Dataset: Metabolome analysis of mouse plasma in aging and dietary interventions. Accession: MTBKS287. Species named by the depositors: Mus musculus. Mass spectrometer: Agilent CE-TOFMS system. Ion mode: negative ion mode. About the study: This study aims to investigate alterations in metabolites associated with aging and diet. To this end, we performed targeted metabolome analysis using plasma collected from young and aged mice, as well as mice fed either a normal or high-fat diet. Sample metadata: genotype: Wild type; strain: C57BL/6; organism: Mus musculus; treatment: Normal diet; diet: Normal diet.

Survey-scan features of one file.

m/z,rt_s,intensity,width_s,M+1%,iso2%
75.980,646,2.6e3,297,-,-
96.974,646,2.1e3,31,-,-
60.356,646,4.8e3,5,-,-
94.015,646,4.1e3,63,-,-
92.380,646,2.7e3,5,-,-
121.586,646,1.7e3,5,-,-
61.710,646,1.6e3,7,-,-
92.481,647,1.9e3,7,-,-
121.516,648,1.8e3,6,-,-
118.933,648,1.7e3,5,-,-
94.990,649,2.0e3,11,-,-
118.958,649,1.7e3,8,-,-
59.743,650,1.2e4,9,-,-
118.837,650,1.8e3,6,-,-
119.988,650,6.6e3,8,-,-
134.047,650,2.4e3,4,-,-
137.048,650,2.0e3,35,-,-
123.990,650,1.9e3,4,-,-
58.941,652,4.6e3,7,-,-
61.295,652,2.2e3,6,-,-
59.914,652,8.1e3,5,-,-
60.691,652,3.1e3,5,-,-
60.863,653,2.7e3,11,-,-
120.984,653,2.5e3,9,-,-
150.048,653,1.6e3,11,-,-
59.945,654,7.8e3,3,-,-
123.993,654,2.1e3,20,-,-
124.031,654,2.0e3,8,-,-
152.064,654,1.8e3,10,-,-
119.975,654,6.7e3,3,-,-
120.601,654,3.6e3,7,-,-
61.345,654,2.1e3,9,-,-
194.989,654,1.8e3,10,-,-
118.173,655,2.1e3,7,-,-
61.564,655,1.7e3,7,-,-
59.572,656,1.8e4,7,-,-
134.044,656,2.6e3,104,-,-
62.028,656,2.4e3,8,-,-
61.500,656,2.0e3,12,-,-
60.872,656,2.8e3,5,-,-
